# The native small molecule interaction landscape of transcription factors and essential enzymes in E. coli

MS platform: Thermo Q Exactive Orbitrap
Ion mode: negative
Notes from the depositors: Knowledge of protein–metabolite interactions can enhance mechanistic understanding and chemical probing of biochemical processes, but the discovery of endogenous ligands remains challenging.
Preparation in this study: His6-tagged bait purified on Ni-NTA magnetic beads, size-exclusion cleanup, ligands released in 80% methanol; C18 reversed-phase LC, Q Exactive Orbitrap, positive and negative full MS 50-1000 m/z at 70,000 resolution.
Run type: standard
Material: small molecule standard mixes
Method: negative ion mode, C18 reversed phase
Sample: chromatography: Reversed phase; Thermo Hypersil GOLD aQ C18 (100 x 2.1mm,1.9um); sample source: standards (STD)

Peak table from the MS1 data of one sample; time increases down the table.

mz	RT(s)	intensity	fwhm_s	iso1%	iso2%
206.949	59	2.3e4	6	-	-
238.900	60	6.5e3	31	-	-
160.935	61	1.2e4	68	-	-
222.918	61	7.6e3	29	-	-
424.835	61	7.2e3	10	-	-
316.877	62	9.2e3	16	-	-
257.910	62	7.3e3	40	-	-
316.897	62	6.0e3	6	-	-
322.908	63	8.1e3	14	-	-
462.833	63	7.2e3	22	-	-
168.903	63	5.6e3	24	-	-
292.894	65	1.2e4	65	-	-
372.040	65	5.0e3	9	-	-
307.002	67	9.5e3	21	-	-
318.873	67	8.7e3	13	-	-
538.762	67	7.4e3	8	-	-
590.792	67	6.4e3	8	-	-
225.942	67	5.7e3	8	-	-
249.088	68	3.5e4	29	-	-
371.538	68	2.2e4	26	-	-
234.920	68	2.0e4	40	-	-
290.878	68	9.1e3	29	-	-
314.901	68	6.4e3	11	-	-
205.039	69	1.4e4	24	-	-
162.892	69	1.1e4	35	-	-
328.119	69	8.5e3	9	-	-
246.881	69	5.6e3	22	-	-
466.791	69	5.5e3	8	-	-
232.924	70	2.0e4	43	-	-
230.911	70	1.1e4	70	-	-
206.082	70	9.9e3	16	-	-
252.946	70	8.0e3	16	-	-
212.900	70	7.9e3	16	-	-
344.893	70	6.5e3	7	-	-
160.892	70	6.3e3	13	-	-
402.829	70	5.9e3	10	-	-
159.893	70	5.4e3	8	-	-
284.268	70	4.9e3	10	-	-
558.834	70	4.7e3	10	-	-
330.921	71	8.4e3	17	-	-
